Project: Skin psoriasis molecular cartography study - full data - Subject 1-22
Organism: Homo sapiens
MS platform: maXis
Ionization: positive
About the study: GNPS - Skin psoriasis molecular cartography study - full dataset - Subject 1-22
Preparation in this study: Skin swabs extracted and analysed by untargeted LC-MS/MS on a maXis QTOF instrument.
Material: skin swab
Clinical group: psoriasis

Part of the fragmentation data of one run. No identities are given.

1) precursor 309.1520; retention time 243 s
mass/charge|Relative
107.0488|129
116.0603|151
129.0746|207
137.0644|141
159.0783|139
161.0616|185
171.0827|151
182.0681|134
195.0980|100
201.0877|112
206.1090|117
219.1764|129
239.0754|210
252.0750|122
263.2064|100
265.1376|100
273.1833|105
291.1692|178
291.1957|297
307.1506|105
307.2134|127
309.1487|999

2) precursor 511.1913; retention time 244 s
mass/charge|Relative
91.0520|106
179.1103|68
184.0728|63
189.1264|74
191.1177|96
195.1361|100
211.0720|68
277.0792|91
279.1245|105
299.1013|74
309.1163|89
311.1345|92
321.1256|83
370.1200|79
395.2863|62
414.1012|80
433.0471|69
455.3511|68
456.1089|65
495.2220|82
509.3083|108
511.1977|999

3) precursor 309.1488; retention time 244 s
mass/charge|Relative
107.0481|93
132.0614|144
133.0640|105
137.0646|194
147.0464|111
162.0650|222
163.0792|105
175.0791|109
179.0525|97
187.0770|123
199.1245|127
203.1134|103
210.0776|95
229.0839|111
232.1177|117
235.0769|220
239.1132|166
256.1055|127
291.1971|95
292.2047|97
293.2077|125
309.1503|999

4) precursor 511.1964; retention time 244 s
mass/charge|Relative
109.0670|198
111.0416|162
117.0928|165
165.0553|126
175.0850|205
180.1176|148
183.1053|141
187.0990|148
193.0776|145
209.0520|141
226.0644|162
233.0847|138
259.1061|145
283.1772|165
290.1374|174
301.1597|150
311.1589|165
321.1274|148
375.2071|143
456.2653|165
509.2831|157
511.1906|999

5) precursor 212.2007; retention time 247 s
mass/charge|Relative
93.0718|101
133.1008|41
142.0935|57
175.1494|53
176.1482|45
195.1280|152
212.2029|999

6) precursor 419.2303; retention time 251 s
mass/charge|Relative
89.0615|241
133.0867|232
164.0419|173
177.0503|178
177.1116|304
191.0751|344
199.0995|159
213.1107|297
227.1331|367
231.0875|208
231.1250|339
237.1278|180
245.1408|999
247.1162|182
247.1427|166
263.0958|300
279.1374|204
286.0973|187
325.1464|190
383.1862|426
401.2130|950
402.2213|218

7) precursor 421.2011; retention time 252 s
mass/charge|Relative
89.0566|222
95.0821|163
177.1150|159
178.1173|193
207.0749|163
209.0910|155
213.1137|468
227.1253|531
228.1344|155
231.1247|445
235.1103|165
245.1385|999
261.1171|203
270.1584|155
307.1322|188
325.1503|273
343.1457|207
383.2053|480
384.1873|277
401.2012|457
402.2003|214
419.2293|474

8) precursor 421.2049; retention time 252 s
mass/charge|Relative
111.0822|223
123.0368|256
125.0974|460
149.1111|217
159.1114|210
181.1243|227
189.1084|490
213.1124|355
227.1266|292
231.1208|253
246.1429|408
263.1400|279
269.1553|210
279.1319|233
297.1463|339
383.1878|999
384.2071|240
401.1942|447
402.2237|381
419.2327|220
419.2539|230
421.2016|496

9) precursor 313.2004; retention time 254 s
mass/charge|Relative
107.0824|202
149.0973|154
175.1504|101
180.1335|88
182.0399|28
235.0956|131
249.1753|101
254.0882|136
267.1245|134
276.1670|141
281.0638|83
285.0839|111
293.1763|103
294.1727|81
294.2159|124
311.1341|98
313.2022|999

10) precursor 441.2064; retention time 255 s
mass/charge|Relative
85.0661|672
111.0406|811
143.1062|524
173.0683|465
173.1337|514
179.0728|554
189.1122|485
199.1151|653
206.0709|564
227.0388|514
227.1561|693
263.1745|465
271.1307|593
271.1503|475
305.1983|712
319.0984|554
325.1289|524
339.0470|514
360.1870|514
395.2444|475
417.1545|485
426.3043|999

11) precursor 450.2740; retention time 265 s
mass/charge|Relative
97.0980|249
125.0345|243
125.0586|161
125.0947|236
133.0889|176
177.1088|180
189.0426|164
189.1105|302
227.1240|602
239.0632|167
245.1403|908
247.1499|265
267.2118|154
279.1075|167
357.1621|170
397.2119|444
415.2336|999
416.2443|240
419.2193|173
447.1894|202
448.1502|158
448.2729|211

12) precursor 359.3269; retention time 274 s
mass/charge|Relative
140.1508|123
174.1593|79
187.1453|73
199.1004|80
202.1479|120
207.1028|35
209.0510|53
214.0904|110
240.2319|999
241.1325|32
241.2354|265
249.0546|38
259.1180|61
283.0999|82
295.0909|91
297.2556|80
300.0497|35
305.2455|74
325.2089|77
329.1341|73
343.1583|64
359.3299|648

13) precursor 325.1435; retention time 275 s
mass/charge|Relative
107.0486|191
171.1069|213
177.0515|153
178.0608|223
189.1129|161
191.0341|161
191.0667|196
209.1245|60
215.0240|43
215.1813|123
230.0759|135
237.0708|55
245.0761|38
261.1469|73
268.0745|105
271.1713|88
285.2866|100
289.1808|83
305.1839|143
307.0204|138
309.9874|28
325.1478|999

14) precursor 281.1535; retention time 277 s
mass/charge|Relative
133.0973|96
147.0831|89
165.0704|63
166.0724|119
181.0625|69
187.1106|86
188.1154|51
189.1249|96
197.0488|65
199.0815|60
211.0723|212
219.1416|63
225.0904|238
235.1736|59
246.1986|77
253.1679|54
262.1921|72
263.2371|78
264.2027|65
265.1489|99
265.2453|54
281.1565|999

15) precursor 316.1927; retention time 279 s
mass/charge|Relative
101.0645|274
107.0475|147
111.0793|267
121.1028|167
123.1132|194
129.0538|341
135.1154|200
147.0689|187
153.1150|84
155.1064|190
185.0593|114
197.0634|150
225.0862|174
237.0161|144
263.1970|104
269.0349|164
277.1396|114
278.2558|167
281.1601|999
282.1614|394
296.2400|107
314.2764|120

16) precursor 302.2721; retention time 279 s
mass/charge|Relative
95.0847|183
109.0980|168
111.0482|136
113.0574|189
122.1080|121
137.0607|136
155.0819|106
173.1469|215
183.1772|109
200.1987|147
236.2392|365
246.2239|195
248.2345|368
249.1470|85
259.2548|150
264.2198|127
266.2488|999
266.9228|35
267.2495|118
271.1846|100
284.2556|448

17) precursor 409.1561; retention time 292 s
mass/charge|Relative
80.9472|47
115.0817|40
137.0989|47
145.0983|28
157.1049|31
175.1064|33
221.1600|33
249.1254|27
263.1333|29
265.1480|34
269.0984|26
271.1904|26
275.1618|38
339.1848|30
346.2399|29
373.2656|34
374.2006|29
393.2249|25
393.2689|34
407.1898|31
407.2546|49
409.1619|999

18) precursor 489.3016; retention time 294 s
mass/charge|Relative
101.0590|185
129.0560|110
165.0449|75
169.0986|83
183.0620|82
233.1244|73
243.0744|101
252.1915|94
269.1459|72
269.2043|82
278.0923|75
303.0859|87
313.2075|68
349.2257|82
371.2452|122
376.9961|68
426.3016|68
430.2840|83
436.1212|80
455.1827|87
469.2422|69
489.3037|999

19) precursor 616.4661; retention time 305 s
mass/charge|Relative
99.0800|159
117.0939|230
121.1015|110
123.0437|95
131.0721|321
161.0579|103
175.1297|205
179.0655|105
188.1058|122
209.1209|108
222.1282|113
233.1711|115
245.1415|110
247.0641|112
299.1562|117
302.1139|101
306.1994|108
359.2285|101
375.2137|181
508.2340|101
599.4219|196
616.4607|999

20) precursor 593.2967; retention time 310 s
mass/charge|Relative
177.1162|37
187.1131|70
223.0765|121
224.0860|75
225.0888|35
227.0735|42
233.0899|38
237.0935|40
239.0755|37
329.1232|51
344.1378|33
383.2131|41
398.1845|94
399.1561|59
399.1840|37
402.2227|33
412.1970|32
557.2687|139
558.2740|71
575.2803|999
576.2828|428
577.2824|104

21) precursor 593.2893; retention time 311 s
mass/charge|Relative
187.1096|90
211.0771|240
223.0753|215
224.0860|182
225.0941|139
293.1213|80
315.0994|114
329.1151|148
351.2177|100
380.1731|137
397.1768|115
398.1852|122
399.1601|106
400.1769|107
401.1757|145
557.2719|192
558.2831|133
575.2775|999
576.2807|561
577.2802|218
591.2667|93
591.3712|108

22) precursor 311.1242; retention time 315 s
mass/charge|Relative
124.1247|146
143.0658|120
149.0968|90
166.1626|47
187.1430|198
196.1138|125
249.1960|52
257.2213|106
292.2018|177
292.2815|130
295.1404|151
295.1931|59
309.1383|106
309.1897|45
309.2720|64
311.1273|999

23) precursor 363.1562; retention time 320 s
mass/charge|Relative
156.0912|106
163.1149|237
173.1585|180
182.1208|101
193.0301|112
195.1019|150
208.9644|153
218.1998|276
227.0549|115
229.0527|139
262.1261|131
270.2056|156
308.1405|172
315.0474|101
336.2094|96
343.2238|120
347.1822|131
359.1491|120
361.2691|63
363.1549|999

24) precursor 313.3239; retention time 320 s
mass/charge|Relative
138.1355|123
142.9368|86
149.1311|102
155.1086|74
181.1618|144
187.1582|74
195.1411|127
204.1761|42
223.0726|116
237.2256|86
268.2636|999
269.2681|357
277.2194|213
295.1315|167
295.2310|206

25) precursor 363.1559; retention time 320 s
mass/charge|Relative
79.0521|212
125.1004|233
154.9324|112
163.1192|266
177.0920|102
218.1659|95
251.1820|115
309.2466|112
319.1626|92
327.2436|110
347.2535|92
348.2115|82
359.1444|118
363.1576|999

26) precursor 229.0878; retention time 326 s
mass/charge|Relative
105.0376|75
151.0404|119
181.9534|31
212.1720|53
227.1762|45
229.0857|999

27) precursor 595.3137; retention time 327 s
mass/charge|Relative
211.0761|141
223.0734|87
224.0851|81
225.0914|203
237.0911|87
239.0723|80
263.1429|93
265.0871|74
267.0979|159
293.1223|122
311.1229|77
312.1307|126
329.1224|96
331.1311|70
397.1788|77
398.1907|132
575.2773|999
576.2826|599
577.2928|86
578.2954|71
593.2883|513
595.3097|752

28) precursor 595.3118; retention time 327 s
mass/charge|Relative
195.0770|71
211.0741|141
223.0754|232
227.0751|113
239.0668|83
240.0716|64
249.1017|83
277.1223|93
279.1368|96
295.1349|69
311.1323|108
329.1214|65
330.1167|77
357.1461|70
398.1863|148
401.1746|72
407.2107|97
575.2832|999
576.2823|518
577.2833|152
593.2944|350
595.3084|723

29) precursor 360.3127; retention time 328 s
mass/charge|Relative
95.0881|92
132.1015|86
157.1017|52
173.1137|56
181.0411|59
187.1011|66
190.9465|56
195.0812|47
203.1271|54
227.1886|46
243.1356|78
255.2310|271
256.2312|118
280.2658|60
289.1902|61
319.0139|47
341.1870|69
342.7575|45
343.2793|88
344.2570|58
358.2873|47
360.3138|999

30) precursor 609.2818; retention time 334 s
mass/charge|Relative
178.1355|122
198.0650|131
203.1080|129
213.1107|106
223.0744|173
224.0804|102
227.1225|109
291.1364|106
330.1339|112
343.1354|121
361.0433|103
374.1831|112
421.2482|110
423.1969|165
427.1950|109
477.3140|105
573.2633|681
574.2737|224
575.2826|183
591.2773|999
592.2841|386
607.3159|225

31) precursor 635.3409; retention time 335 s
mass/charge|Relative
105.0570|71
187.1436|57
201.0878|52
239.0753|102
245.1105|51
249.1087|196
258.2730|54
280.1401|65
290.1211|61
305.1815|49
309.1084|47
333.1871|51
353.1903|49
399.2440|63
447.2325|53
465.2492|49
467.3141|61
475.2339|92
633.2769|67
633.3652|86
633.4354|76
635.3397|999

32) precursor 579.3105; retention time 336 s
mass/charge|Relative
107.0496|282
171.0952|140
178.0651|135
187.1118|363
189.1297|253
197.0595|164
223.0772|284
263.1679|162
272.0831|144
278.1300|178
309.2360|134
315.1082|154
385.1815|578
386.1886|152
399.2406|241
535.3153|195
541.3378|135
542.3481|154
561.3087|917
562.3034|999
577.3209|201
577.4017|160

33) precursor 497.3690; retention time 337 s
mass/charge|Relative
89.0627|506
104.1112|234
117.0571|255
127.1430|238
133.0908|351
135.1155|247
141.1335|238
175.1364|318
177.1127|410
196.0993|289
207.1385|234
221.1306|372
259.2285|439
261.2288|272
266.1639|230
286.1959|309
311.2267|251
352.1561|230
357.2041|293
443.3040|259
471.2296|268
497.3746|999

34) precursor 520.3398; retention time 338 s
mass/charge|Relative
117.0933|30
143.1096|26
149.0966|32
155.0704|43
165.1697|27
184.0738|999
185.0730|70
205.1471|26
234.1586|27
240.1579|38
245.1093|26
251.1484|27
256.0970|29
257.1830|29
267.1165|27
339.7041|27
373.2356|27
465.2906|33
517.3033|30
518.2740|33
518.3239|27
520.3458|678

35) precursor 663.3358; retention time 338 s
mass/charge|Relative
133.0826|34
175.0780|37
208.1079|36
227.1265|42
231.1062|35
232.1102|38
249.1104|162
250.1159|52
297.1737|32
302.3148|34
335.2069|37
345.0679|33
379.2197|37
437.2115|55
438.2218|42
457.3362|43
475.2343|113
537.3523|34
626.2813|32
660.4406|32
661.3877|49
663.3373|999

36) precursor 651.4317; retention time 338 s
mass/charge|Relative
89.0628|61
109.0601|62
157.1208|47
189.0875|50
213.1099|69
245.1461|61
249.0970|61
279.1960|54
310.2104|52
335.2180|100
353.2234|49
371.1862|96
375.2104|51
394.2728|62
395.1273|79
411.2381|58
497.1988|51
505.3198|57
603.4011|62
649.4095|255
649.4738|79
651.4283|999

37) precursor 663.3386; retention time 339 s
mass/charge|Relative
127.1140|48
165.0999|49
171.1151|47
189.0910|46
227.1259|74
228.1306|66
239.1546|41
249.1143|47
251.0947|50
267.1266|56
287.1485|53
307.1441|51
311.1000|49
339.0379|49
405.2287|46
437.2545|56
438.2224|46
475.2291|161
477.2422|52
485.3882|43
626.2875|52
663.3339|999

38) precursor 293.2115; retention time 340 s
mass/charge|Relative
91.0501|100
112.0853|91
151.0897|45
151.1139|126
173.0978|53
191.1393|59
191.1714|51
223.1351|47
229.1458|37
231.1692|83
249.0864|73
275.1691|73
275.2022|107
276.2054|92
277.2181|62
291.1872|42
293.2135|999

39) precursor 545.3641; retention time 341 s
mass/charge|Relative
184.0752|50
199.0894|42
212.1305|42
213.0931|38
223.1627|38
295.1193|56
308.2119|56
317.2170|51
321.1488|44
326.1275|39
330.2252|45
331.2236|47
344.2450|45
358.1465|41
393.2228|42
429.2530|47
471.3539|38
485.2910|39
492.2557|40
525.3392|42
543.3259|114
545.3647|999

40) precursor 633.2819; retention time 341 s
mass/charge|Relative
97.0681|28
111.0783|25
125.0849|28
125.0963|30
147.1152|34
175.1010|38
211.1373|30
221.1334|35
227.1285|49
247.0770|51
249.1621|27
267.1572|28
276.0755|38
313.2084|31
320.1385|127
333.1968|50
338.1368|32
577.2769|52
622.0206|27
630.3677|30
631.2687|88
633.2865|999

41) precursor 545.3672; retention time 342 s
mass/charge|Relative
125.0943|75
143.1055|45
155.1159|48
199.1741|62
235.1577|41
277.2207|49
279.1400|48
291.1900|92
342.1927|40
343.2537|41
370.2329|54
384.2079|46
385.2024|49
385.2310|51
417.2965|51
429.2601|53
503.3277|42
503.3604|48
504.3247|52
525.2822|49
543.3392|95
545.3639|999

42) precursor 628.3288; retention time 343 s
mass/charge|Relative
187.1090|377
197.0573|84
209.0895|106
211.0735|130
223.0757|173
225.0978|252
227.1260|83
235.0741|110
239.0808|87
269.1225|94
275.1059|95
279.1430|106
305.1536|201
400.1683|253
402.1711|109
557.2754|82
575.2803|999
576.2812|221
577.2911|104
594.2937|130
625.3272|210
626.3276|107

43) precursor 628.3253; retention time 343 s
mass/charge|Relative
133.0631|141
187.1118|203
223.0778|222
224.0856|116
227.1152|106
235.0802|101
239.0740|190
251.1038|135
279.1390|208
283.1400|143
305.1516|244
397.1830|94
399.1520|135
400.1547|98
401.1758|137
557.2744|129
575.2787|999
576.2877|302
577.2823|167
625.3204|197
626.3196|239
626.3676|100

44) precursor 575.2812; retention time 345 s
mass/charge|Relative
187.1114|194
199.0786|99
224.0844|128
235.0705|102
241.0992|83
263.1343|86
277.1208|405
278.1285|105
279.1358|117
281.1134|117
283.1341|134
295.1333|144
297.1451|92
301.0877|87
305.1598|89
306.1589|88
383.1672|80
398.1826|104
557.2726|99
558.2820|145
573.2581|321
575.2787|999

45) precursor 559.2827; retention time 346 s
mass/charge|Relative
134.0897|114
187.1124|308
221.0987|144
223.0741|131
227.0725|154
228.1425|116
234.1431|126
244.1011|121
261.1272|142
263.1547|154
279.1308|175
285.1319|126
291.1941|122
295.1310|126
367.1576|124
395.1959|170
396.2000|141
409.2106|230
449.2467|175
450.2454|131
556.3672|126
559.2818|999

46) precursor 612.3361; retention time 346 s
mass/charge|Relative
113.0580|185
163.0756|215
187.1092|176
211.0726|185
227.0715|181
235.1152|222
237.0905|328
261.1307|255
263.1396|230
279.1375|495
281.1522|692
283.1515|206
295.1347|990
313.1407|541
395.2000|282
409.2151|357
435.2407|185
559.2804|999
560.2948|237
577.2885|443
609.3414|172
612.3307|583

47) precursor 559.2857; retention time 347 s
mass/charge|Relative
147.0818|229
149.0637|152
187.1110|619
197.0562|229
207.0758|122
209.0911|124
212.1695|122
213.0886|120
226.1178|126
237.0811|124
246.1092|141
261.1344|165
264.1549|141
278.1307|197
279.1371|114
297.1612|157
353.1515|126
353.2233|114
385.1727|182
397.2045|150
436.2357|127
559.2875|999

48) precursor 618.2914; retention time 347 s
mass/charge|Relative
107.0849|107
125.0975|105
187.1577|101
207.0823|120
245.1458|203
246.9231|167
259.1576|96
280.1526|94
289.9431|110
290.9265|104
299.0750|178
335.2255|134
339.1912|94
349.9686|124
393.9890|98
395.9662|101
449.2864|109
461.3015|107
540.0121|222
547.1672|93
615.4254|101
618.2906|999

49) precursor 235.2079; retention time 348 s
mass/charge|Relative
99.0832|115
122.0929|144
153.1265|131
195.9087|78
216.1872|78
217.2039|185
226.1156|74
235.2044|999

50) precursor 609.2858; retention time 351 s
mass/charge|Relative
131.0548|48
195.1486|56
197.0599|56
199.0734|77
239.0768|57
245.0947|69
251.1420|61
263.1466|59
264.1499|63
279.1370|109
298.1150|49
309.1233|50
355.1776|56
373.0189|52
573.2681|374
574.2709|201
575.2713|83
591.2725|999
592.2749|244
593.2841|73
607.3279|107
609.2829|936

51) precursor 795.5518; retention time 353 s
mass/charge|Relative
153.0970|38
176.1328|44
179.0781|55
187.1021|37
189.0912|46
229.1055|41
231.1696|42
277.1830|41
293.1192|86
305.1302|65
381.1806|41
381.2661|36
469.1954|41
475.2078|40
483.1963|38
504.1703|36
635.3302|43
661.4347|40
761.4193|37
793.4495|62
793.4884|55
795.5428|999

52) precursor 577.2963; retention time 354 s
mass/charge|Relative
187.1109|81
223.0742|66
227.0688|87
227.1323|58
227.1705|59
235.1083|67
237.0907|56
250.0937|54
261.1262|53
263.1419|55
279.1364|141
341.1226|53
371.1602|59
383.1662|89
384.1720|83
385.1797|107
395.1986|100
559.2839|999
560.2853|369
561.2855|53
575.3723|67
577.2946|244

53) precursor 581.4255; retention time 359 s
mass/charge|Relative
99.0819|306
117.0882|202
157.1219|999
158.1295|259
171.1126|189
175.1285|589
185.1342|189
188.1173|180
215.1238|224
215.1658|511
227.1900|243
309.2406|217
310.3104|180
396.2411|230
415.2570|221
524.3602|186
563.3671|195
565.3674|176
565.4192|186
578.3868|268
579.3654|189
581.4253|422

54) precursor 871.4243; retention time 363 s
mass/charge|Relative
149.0602|138
171.0691|102
185.1003|124
211.0762|102
258.1150|108
277.1234|229
279.1338|220
286.0982|108
411.1962|111
424.3510|102
425.1975|119
531.2709|108
541.2811|112
541.3181|101
554.2205|112
690.3287|149
705.3514|108
852.4048|118
853.4034|919
854.4117|999
855.4035|230
867.5759|104

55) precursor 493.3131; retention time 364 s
mass/charge|Relative
117.0841|112
129.0553|120
145.1031|102
151.0540|68
173.1381|125
186.1372|127
191.1444|114
235.1157|68
240.1486|68
243.1234|84
253.0636|66
256.9997|89
259.2437|77
281.2227|100
291.0707|111
309.2100|66
317.2046|86
351.2794|77
385.2524|96
421.2126|68
441.4154|107
493.3100|999

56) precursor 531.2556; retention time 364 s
mass/charge|Relative
80.0547|70
106.0646|55
118.0828|74
133.0839|50
175.1158|53
177.1152|114
203.0579|49
217.1626|56
233.1899|51
254.1391|82
277.2115|59
283.1729|66
299.2224|54
364.2467|97
369.2243|68
373.2271|54
433.2842|52
451.3562|140
471.3229|81
472.3883|62
515.3575|177
531.2569|999

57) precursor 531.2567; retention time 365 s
mass/charge|Relative
80.0561|103
95.0528|78
133.0851|154
175.0963|70
215.1179|64
217.1446|60
243.1253|69
259.2116|83
301.2722|85
356.2520|64
387.2435|128
411.3130|117
451.3194|73
451.3663|340
452.3505|100
452.3933|89
453.3671|72
469.3986|95
471.3161|66
515.3514|104
529.3460|82
531.2550|999

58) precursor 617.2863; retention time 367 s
mass/charge|Relative
88.0459|37
89.0608|42
123.0389|32
175.0942|41
177.1125|35
197.0533|38
227.1315|51
254.1223|33
254.1663|35
257.2469|36
279.1534|37
283.1744|37
403.1192|31
415.2322|40
459.2796|41
499.3534|31
559.3779|57
577.1226|63
578.1541|88
613.3372|37
615.3700|41
617.2879|999

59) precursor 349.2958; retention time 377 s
mass/charge|Relative
89.0561|265
133.0831|322
167.1420|160
173.0973|165
177.1125|147
195.1218|999
196.1275|257
198.0877|105
227.1924|280
243.2336|87
251.1632|157
311.2163|92
313.1796|125
349.2991|517

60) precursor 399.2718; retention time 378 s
mass/charge|Relative
161.1309|52
189.1120|51
249.7445|63
296.2918|46
308.9916|20
309.2827|135
310.2811|70
310.8178|38
319.2175|63
324.3260|46
339.2290|37
363.2816|37
383.1758|35
397.3261|47
399.2750|999

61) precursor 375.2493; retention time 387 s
mass/charge|Relative
88.0748|108
96.0951|72
229.1035|94
245.0640|41
341.3026|48
341.7161|71
357.2723|64
373.1977|71
375.2510|999

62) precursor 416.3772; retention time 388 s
mass/charge|Relative
91.0506|30
95.0164|29
107.0891|31
114.0902|30
117.0911|30
132.1040|206
133.1036|43
147.0810|53
149.1305|32
150.1287|28
163.0683|22
246.0655|28
271.1559|43
272.1565|23
296.1698|25
296.2250|23
311.2958|299
312.3033|120
397.2932|53
398.3012|23
414.3360|40
416.3741|999

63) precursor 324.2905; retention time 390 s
mass/charge|Relative
81.0732|230
153.1376|105
185.0461|150
261.1571|204
263.2372|185
279.1819|153
283.2600|156
306.1367|124
307.2867|175
324.2924|999
